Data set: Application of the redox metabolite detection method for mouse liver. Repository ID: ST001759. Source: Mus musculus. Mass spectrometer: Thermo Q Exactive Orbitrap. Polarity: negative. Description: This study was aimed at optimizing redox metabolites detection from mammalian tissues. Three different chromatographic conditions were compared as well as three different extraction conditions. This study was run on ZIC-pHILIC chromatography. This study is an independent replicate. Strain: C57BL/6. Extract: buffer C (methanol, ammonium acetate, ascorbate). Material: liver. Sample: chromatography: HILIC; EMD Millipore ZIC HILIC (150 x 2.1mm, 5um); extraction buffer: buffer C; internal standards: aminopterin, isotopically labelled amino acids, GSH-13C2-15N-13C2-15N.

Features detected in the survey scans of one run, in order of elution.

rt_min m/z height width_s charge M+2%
3.86 125.036 2.1e4 17 - -
3.88 333.008 3.0e4 14 - -
3.89 96.977 1.1e5 6 - -
3.89 111.009 1.0e5 93 - -
3.89 187.109 7.0e4 38 - -
3.89 153.067 3.4e4 20 - -
3.89 114.020 2.2e4 21 - -
3.89 236.005 2.2e4 11 - -
3.89 179.035 2.2e4 14 - -
3.91 123.056 4.0e4 56 - -
3.91 268.236 2.5e4 20 - -
3.91 199.000 2.3e4 23 - -
3.94 342.567 5.9e4 35 - -
3.94 298.914 5.2e4 72 - -
3.94 258.146 4.5e4 30 - -
3.94 312.914 2.3e4 7 - -
3.94 295.130 2.0e4 5 - -
3.96 188.093 1.7e5 26 - -
3.96 217.119 8.0e4 44 - -
3.96 320.896 4.7e4 77 - -
3.96 144.976 2.8e4 56 - -
3.96 225.150 2.3e4 6 - -
3.96 297.280 2.3e4 7 - -
3.96 766.544 2.0e4 14 - -
3.99 222.915 2.5e4 9 - -
3.99 360.888 2.4e4 48 - -
3.99 325.108 2.3e4 20 - -
3.99 163.077 2.2e4 17 - -
3.99 293.143 2.1e4 15 - -
4.01 159.066 5.1e4 30 - -
4.01 294.904 3.4e4 35 - -
4.01 100.040 2.2e4 20 - -
4.04 104.043 5.4e4 18 - -
4.04 146.908 2.8e4 15 - -
4.04 112.040 2.4e4 62 - -
4.04 260.929 2.4e4 62 - -
4.04 210.089 2.1e4 15 - -
4.06 111.020 8.1e4 20 - -
4.06 213.143 2.6e4 60 - -
4.06 221.155 2.3e4 4 - -
